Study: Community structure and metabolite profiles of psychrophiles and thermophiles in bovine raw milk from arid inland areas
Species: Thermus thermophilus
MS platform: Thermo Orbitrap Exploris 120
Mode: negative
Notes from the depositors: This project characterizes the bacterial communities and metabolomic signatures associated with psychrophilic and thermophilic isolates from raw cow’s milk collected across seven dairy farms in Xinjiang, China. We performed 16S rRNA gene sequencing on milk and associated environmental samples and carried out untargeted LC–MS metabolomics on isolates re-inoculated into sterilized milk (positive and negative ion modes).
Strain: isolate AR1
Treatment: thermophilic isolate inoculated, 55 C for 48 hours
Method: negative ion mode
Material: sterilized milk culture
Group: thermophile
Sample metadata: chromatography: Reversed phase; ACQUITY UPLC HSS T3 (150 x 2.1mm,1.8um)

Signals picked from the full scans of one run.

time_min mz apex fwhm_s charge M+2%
0.96 410.8921 2.4e4 11 - -
0.96 476.8643 1.8e4 9 - -
0.96 584.8451 1.5e4 8 - -
0.96 756.7815 1.4e4 6 - -
0.96 718.8053 1.4e4 8 - -
0.96 258.9429 2.6e4 14 - -
0.97 574.8640 1.9e4 10 - -
0.97 117.9290 7.1e4 5 - -
0.97 478.8801 2.7e4 9 - -
0.97 612.8417 2.1e4 9 - -
0.97 342.9043 1.8e4 11 - -
0.97 582.8295 1.7e4 7 - -
0.97 408.8764 1.5e4 8 - -
0.98 544.8521 2.6e4 9 - -
0.99 370.8995 2.6e4 12 - -
0.99 438.8871 2.8e4 11 - -
0.99 324.9149 2.2e4 14 - -
1.01 302.9119 1.9e4 12 - -
1.01 117.9290 9.2e4 2 - -
1.01 111.0203 5.3e4 3 - -
1.03 129.9761 1.4e4 15 - -
1.04 117.9290 1.0e5 3 - -
1.04 146.9662 1.7e4 8 - -
1.05 552.8719 1.6e4 9 - -
1.05 173.0557 1.3e4 6 - -
1.05 278.9312 2.0e4 8 - -
1.05 536.8946 1.5e4 9 - -
1.06 234.9239 1.3e4 14 - -
1.07 154.9478 4.8e4 57 - -
1.07 258.0238 2.8e4 7 - -
1.07 468.9065 1.6e4 8 1 -
1.07 273.8836 1.5e5 122 - -
1.07 232.9252 5.7e4 28 - -
1.07 351.8607 2.9e4 7 - -
1.08 218.9638 7.9e4 58 - -
1.08 130.0877 5.3e4 3 - -
1.08 484.8839 2.3e4 8 - -
1.08 165.0410 1.3e4 33 - -
1.08 416.8962 2.0e4 13 - -
1.08 446.9068 1.9e4 10 - -
1.09 241.0335 3.2e4 22 - -
1.09 194.8945 2.1e4 8 - -
1.09 350.9239 1.5e4 15 - -
1.09 396.8919 1.4e4 16 - -
1.10 378.9191 3.1e4 17 - -
1.10 194.8970 2.5e4 4 - -
1.10 173.9578 3.5e4 56 - -
1.11 112.0043 2.1e4 2 - -
1.11 117.9290 1.2e5 4 - -
1.12 132.9238 2.1e4 5 - -
1.12 151.0265 1.7e4 2 - -
1.12 123.0091 1.3e4 24 - -
1.13 111.0203 8.2e4 4 1 -
1.13 137.0360 4.9e4 3 - -
1.13 125.0247 4.4e4 4 - -
1.13 115.0403 8.2e4 2 - -
1.13 235.0253 6.7e4 2 1 -
1.13 226.0396 4.7e4 2 - -
1.13 417.1160 4.0e4 2 - -
1.13 186.0776 2.7e4 2 - -
1.13 205.0146 2.7e4 2 - -
1.13 131.0717 2.5e4 2 - -
1.13 312.0958 2.5e4 3 - -
1.13 227.0931 2.1e4 2 - -
1.13 218.1039 2.1e4 2 - -
1.13 232.0833 1.8e4 2 - -
1.13 257.0784 1.7e4 2 - -
1.13 401.1210 1.5e4 2 - -
1.13 245.1037 1.5e4 3 - -
1.13 215.0930 1.5e4 3 - -
1.13 147.0666 1.3e4 8 - -
1.14 134.0476 1.7e5 2 1 -
1.14 187.0616 1.3e5 26 1 -
1.14 243.0628 6.6e4 2 - -
1.14 191.0354 6.5e4 2 - -
1.14 127.0153 6.3e4 4 - -
1.14 300.9997 5.6e4 3 1 -
1.14 158.0826 5.1e4 3 - -
1.14 195.0666 4.5e4 2 - -
1.14 252.0632 3.9e4 2 - -
1.14 266.0900 3.9e4 2 - -
1.14 176.0118 3.9e4 2 - -
1.14 161.0248 3.4e4 2 - -
1.14 279.0395 3.2e4 2 - -
1.14 270.0659 3.1e4 2 - -
1.14 201.1136 3.1e4 3 - -
1.14 209.0459 3.0e4 2 - -
1.14 227.0679 3.0e4 2 - -
1.14 317.0889 2.7e4 2 - -
1.14 193.0510 2.6e4 2 - -
1.14 198.0048 2.3e4 2 - -
1.14 144.0670 2.3e4 11 - -
1.14 179.0352 2.2e4 3 - -
1.14 208.9218 2.2e4 4 - -
1.14 178.0514 2.1e4 55 - -
1.14 273.0736 2.1e4 3 - -
1.14 111.0454 2.1e4 68 - -
1.14 233.9730 2.0e4 2 - -
1.14 125.0360 2.0e4 4 - -
1.14 130.9989 1.9e4 2 - -
1.14 385.1359 1.9e4 2 - -
1.14 166.0514 1.8e4 4 - -
1.14 267.0739 1.7e4 2 - -
1.14 306.0587 1.6e4 2 - -
1.14 201.0772 1.6e4 3 - -
1.14 263.0446 1.6e4 2 - -
1.14 194.0464 1.5e4 2 - -
1.14 197.0095 1.5e4 3 - -
1.14 172.0984 1.5e4 4 - -
1.14 289.0685 1.4e4 2 - -
1.14 181.0509 1.4e4 3 - -
1.14 203.0929 1.4e4 2 - -
1.14 143.0717 1.3e4 12 - -
1.14 282.0849 1.3e4 2 - -
1.14 285.0624 1.3e4 2 - -
1.14 325.1179 1.3e4 3 - -
1.15 300.1824 5.4e4 3 1 -
1.15 183.0302 2.3e4 5 - -
1.15 253.0934 2.2e4 3 - -
1.15 212.0061 1.7e4 3 - -
1.15 213.1136 1.4e4 3 - -
1.15 182.0100 1.3e4 3 - -
1.15 199.0980 1.2e4 4 - -
1.15 134.8950 9.6e4 114 - -
1.15 122.0251 4.9e4 138 - -
1.16 415.1359 1.9e4 3 - -
1.16 126.0312 1.3e4 4 - -
1.17 130.0877 5.7e4 7 - -
1.17 241.0836 5.1e4 3 - -
1.17 287.0892 5.0e4 3 1 -
1.17 206.0134 4.5e4 2 - -
1.17 277.0603 3.5e4 3 - -
1.17 173.0559 1.7e4 3 - -
1.18 225.0175 7.4e4 3 - -
1.18 362.9416 2.1e4 17 1 -
1.18 405.0035 1.6e4 18 - -
1.18 214.9886 1.4e4 2 - -
1.19 194.8945 2.9e4 3 - -
1.19 194.8971 2.9e4 2 - -
1.19 117.9290 1.4e5 4 - -
1.19 199.0073 1.9e4 2 - -
1.19 157.0873 1.5e4 5 - -
1.20 337.0162 2.6e4 26 - -
1.21 173.0555 1.9e4 3 - -
1.22 310.9318 3.2e4 24 - -
1.22 226.9664 3.0e4 28 1 -
1.22 313.9316 2.5e4 25 - -
1.23 111.0203 5.6e4 4 - -
1.24 294.9541 2.0e4 25 - -
1.24 466.9741 1.4e4 29 - -
1.25 194.8944 3.0e4 6 - -
1.25 173.0361 1.4e4 3 - -
1.27 126.0312 1.3e4 8 - -
1.27 165.0197 7.6e4 120 - -
1.27 269.0285 4.2e4 39 - -
1.27 209.0823 1.6e4 11 - -
1.27 194.9218 1.3e4 7 - -
1.28 200.9867 2.1e4 13 - -
1.28 215.1291 1.2e4 13 - -
1.28 117.9290 1.6e5 7 - -
1.29 111.0203 5.9e4 3 - -
1.29 193.0510 1.8e4 6 - -
1.30 130.0877 5.4e4 5 - -
1.31 155.0103 2.4e4 84 - -
1.31 164.0357 1.4e4 7 - -
1.32 173.0559 1.9e4 12 - -
1.32 288.9096 1.8e4 47 - -
1.33 227.0930 1.5e4 4 - -
1.34 203.0025 3.3e4 3 - -
1.34 126.0312 1.3e4 11 - -
1.34 398.9865 2.2e4 32 - -
1.35 117.9290 1.7e5 3 - -
1.35 242.9440 4.1e4 40 - -
1.36 182.0462 1.0e5 10 - -
1.36 286.9126 4.2e4 49 - -
1.38 194.9235 1.3e4 13 - -
1.39 175.0499 2.8e4 68 - -
1.39 117.9290 1.6e5 2 - -
1.40 424.9122 1.3e4 21 - -
1.41 101.0247 9.9e4 3 - -
1.42 315.8491 2.3e4 51 - -
1.42 117.9290 1.7e5 5 - -
1.43 114.9344 7.9e4 49 - -
1.43 235.9541 3.6e4 66 - -
1.44 350.8611 1.1e5 78 - -
1.44 428.8386 2.0e4 47 - -
1.44 292.8921 1.4e4 27 - -
1.44 392.8835 1.3e4 13 - -
1.46 101.0247 9.6e4 4 - -
1.46 112.9859 1.1e5 2 - -
1.47 310.9027 1.3e4 15 - -
1.49 193.9114 1.9e4 59 - -
1.50 194.8944 3.5e4 16 - -
1.50 111.0203 6.1e4 6 - -
1.51 338.7956 3.0e4 80 - -
1.52 318.8488 3.3e4 71 - -
1.52 117.9290 1.6e5 2 - -
1.52 352.8579 1.8e4 41 - -
1.53 270.8894 4.6e4 77 - -
1.54 274.8813 7.3e4 111 - -
1.54 397.7640 1.5e4 17 - -
1.55 312.8499 1.7e4 42 - -
1.55 241.8704 1.3e4 34 - -
1.56 316.8481 2.4e4 77 - -
1.56 383.0090 1.6e4 30 - -
1.56 351.8706 1.3e4 4 - -
1.57 194.8970 3.2e4 6 - -
1.57 342.7985 1.7e4 42 - -
1.57 112.9860 9.4e4 3 - -
1.58 117.9290 1.6e5 8 - -
1.58 368.8718 3.0e4 39 - -
1.59 192.0599 2.8e4 67 - -
1.59 237.8717 1.1e5 118 - -
1.60 234.8727 9.4e4 119 - -
1.60 112.9860 9.1e4 3 - -
1.60 393.9142 1.4e4 27 - -
1.62 194.9153 3.9e4 2 - -
1.62 339.7968 2.1e4 48 - -
1.62 193.0511 1.8e4 7 - -
1.62 176.8952 3.2e4 82 - -
1.63 242.8735 6.7e4 105 - -
1.63 400.7635 1.8e4 55 - -
1.65 340.7965 4.1e4 83 - -
1.65 118.9331 1.6e4 58 - -
1.66 194.8944 3.2e4 3 - -
1.66 112.9859 9.3e4 4 - -
1.67 117.9290 1.5e5 3 - -
1.67 137.0247 1.0e5 6 1 -
1.67 173.0559 2.0e4 19 - -
1.68 396.9141 1.7e4 41 - -
1.69 101.0247 1.0e5 3 - -
1.69 337.7972 2.5e4 61 - -
1.70 126.0312 1.3e4 9 - -
1.70 334.7983 2.5e4 64 - -
1.70 197.9103 1.4e4 72 - -
1.71 111.0203 6.0e4 11 - -
1.71 117.9289 1.4e5 2 - -
1.72 145.0146 1.3e4 5 - -
1.73 238.0839 1.5e4 31 - -
1.74 194.8970 3.4e4 3 - -
1.74 117.9289 1.5e5 2 - -
1.74 273.8918 1.4e5 169 - -
1.74 312.0138 2.9e4 5 - -
1.74 112.9553 1.7e4 61 - -
1.74 297.9585 1.6e4 3 - -
1.75 145.0510 6.4e4 133 - -
1.75 424.9889 2.8e4 43 1 -
1.75 181.0065 1.6e4 5 - -
1.75 210.9321 6.5e4 75 - -
1.75 371.9985 3.2e4 4 - -
1.75 256.0945 2.3e4 13 - -
1.75 266.0207 2.3e4 5 - -
1.75 314.0108 1.6e4 4 - -
1.75 336.8994 1.4e4 28 - -
1.76 238.8706 1.2e5 117 - -
1.76 327.9914 3.0e4 4 - -
1.76 395.9787 2.1e4 5 - -
1.76 275.8890 2.0e4 102 - -
1.76 133.0146 1.3e4 48 - -
1.76 347.0113 1.5e5 45 1 -
1.76 100.9339 5.4e4 8 - -
1.76 345.9638 1.8e4 5 - -
1.76 380.0012 1.4e4 6 - -
1.76 373.9956 1.4e4 3 - -
1.77 117.9289 1.5e5 3 - -
1.77 130.0877 5.9e4 69 1 -
1.77 290.8945 3.4e4 52 - -
1.77 294.8317 2.6e4 73 - -
1.77 208.9350 1.7e5 68 - -
1.77 194.9161 4.0e4 13 - -
1.77 276.9323 1.9e4 44 - -
1.77 273.9722 1.4e4 8 - -
1.78 239.8719 7.0e4 115 - -
1.78 198.9545 2.9e4 99 - -
1.78 209.9346 2.0e4 30 - -
1.78 320.8509 1.6e4 20 - -
1.79 129.0197 4.0e4 84 - -
1.79 197.9034 3.0e4 82 - -
1.79 317.8491 1.6e4 32 - -
1.79 398.7631 1.4e4 40 - -
1.79 314.8483 1.3e4 7 - -
1.80 112.9863 7.1e4 1 - -
1.80 236.8709 6.5e4 114 - -
1.81 240.8713 1.6e5 119 - -
1.81 173.0559 1.7e4 6 - -
1.81 331.1042 1.7e4 5 - -
1.83 214.9496 1.7e4 12 - -
1.83 196.0111 1.7e4 5 - -
1.84 194.9161 3.9e4 58 - -
1.84 336.7966 1.6e4 38 - -
1.85 117.9289 1.6e5 4 - -
1.85 112.9859 7.4e4 5 - -
1.85 194.8970 3.0e4 4 - -
1.87 194.9215 1.4e4 12 - -
1.88 111.0203 6.0e4 6 - -
1.89 126.0312 1.4e4 16 - -
1.89 117.9290 1.4e5 3 - -
1.89 196.9104 7.3e4 107 - -
1.90 194.9175 3.1e4 67 - -
1.92 117.9290 1.4e5 5 - -
1.92 173.0560 1.7e4 14 - -
1.95 111.0203 5.3e4 1 - -
1.95 101.0247 1.0e5 27 - -
1.96 130.9839 2.1e4 12 - -
1.96 329.0886 1.3e4 6 - -
1.97 111.0203 5.6e4 12 - -
2.00 112.9864 7.1e4 2 - -
2.00 274.8911 3.2e4 126 - -
2.01 356.9245 2.3e4 93 - -
2.02 117.9290 1.4e5 2 - -
2.05 117.9290 1.3e5 2 - -
2.09 117.9290 1.2e5 3 - -
2.09 241.1451 4.9e4 6 1 -
2.11 128.0357 4.4e4 41 - -
2.12 140.9865 1.5e4 60 - -
2.13 195.9134 1.4e4 37 - -
2.13 117.9290 1.3e5 3 - -
2.15 239.1295 2.1e4 7 - -
2.18 159.9794 2.2e4 117 - -
2.19 126.0312 1.2e4 9 - -
2.20 114.9344 6.6e4 66 - -
2.21 117.9290 1.3e5 3 - -
2.23 117.9290 1.3e5 2 - -
2.23 376.8579 1.3e4 29 - -
2.23 158.9789 1.7e5 162 - -
2.23 112.9859 7.0e4 5 - -
2.25 315.0216 2.7e4 53 - -
2.25 272.9597 2.4e4 36 - -
2.27 130.9840 2.5e4 82 - -
2.28 117.9290 1.3e5 6 - -
2.28 290.9346 1.6e4 32 - -
2.29 112.9865 5.7e4 3 - -
2.30 111.0203 5.9e4 11 - -
2.32 288.9372 8.8e4 141 - -
2.32 402.9172 1.6e4 29 - -
2.33 173.0560 1.5e4 36 - -
2.35 237.1138 1.2e5 7 1 -
2.37 160.9765 3.0e4 97 - -
2.38 117.9290 1.1e5 4 - -
2.39 444.9797 1.8e4 110 1 -
2.42 194.8971 3.0e4 3 - -
2.42 289.9386 1.7e4 111 - -
2.44 217.8544 1.4e4 84 - -
2.45 112.9862 5.4e4 2 - -
2.46 124.0408 3.3e4 15 - -
2.51 111.0203 5.8e4 12 - -
2.52 117.9289 9.9e4 1 - -
2.54 130.0877 5.3e4 7 - -
2.58 117.9290 1.1e5 4 - -
2.58 194.9247 1.5e4 76 - -
2.58 189.0197 2.5e4 7 - -
2.60 117.9290 1.1e5 5 - -
2.61 129.0197 3.1e4 58 - -
2.63 239.1294 1.2e5 8 - -
2.64 111.0203 5.6e4 7 - -
2.64 194.9180 2.6e4 20 - -
2.64 241.1450 1.5e4 8 - -
2.65 240.1326 1.9e4 8 - -
2.65 195.9141 1.6e4 4 - -
2.68 101.0251 7.7e4 3 - -
2.69 101.0247 9.2e4 1 - -
2.69 128.0356 4.0e4 17 - -
2.70 112.9862 5.6e4 3 - -
2.71 194.8944 2.2e4 24 - -
2.75 117.9290 1.1e5 4 - -
2.76 111.0203 5.4e4 7 - -
2.76 255.8810 3.6e4 144 - -
2.77 117.9290 1.1e5 2 - -
2.80 117.9290 1.1e5 3 - -
2.82 112.9859 6.7e4 3 - -
2.83 130.0877 5.9e4 21 - -
2.84 117.9290 9.9e4 2 - -
2.85 195.9137 1.6e4 34 - -
2.86 101.0250 8.0e4 2 - -
2.86 112.9864 5.9e4 2 - -
2.87 173.0559 1.4e4 20 - -
2.87 117.9290 9.6e4 2 - -
2.87 102.9339 1.9e4 50 - -
2.87 178.9493 1.6e4 87 - -
2.88 351.8696 2.4e4 72 - -
2.89 175.9599 2.4e4 85 - -
2.89 111.0203 5.2e4 8 - -
2.94 117.9290 1.0e5 3 - -
2.95 460.9572 1.9e4 97 - -
2.97 101.0247 9.2e4 20 1 -
3.00 117.9290 1.0e5 5 - -
3.00 418.8951 3.2e4 108 - -
3.00 434.8727 2.4e4 63 - -
3.03 112.9865 5.7e4 2 - -
3.08 436.8679 1.8e4 53 - -
3.10 111.0203 5.2e4 4 1 -
3.14 117.9290 8.9e4 2 - -
3.17 117.9290 8.9e4 2 - -
3.20 322.8875 4.3e4 107 - -
3.20 304.9147 1.0e5 116 - -
3.20 130.0876 4.9e4 2 - -
3.21 112.9860 5.8e4 6 - -
3.21 194.8944 1.5e4 4 - -
3.22 130.0877 5.0e4 6 - -
3.22 452.8455 1.9e4 61 - -
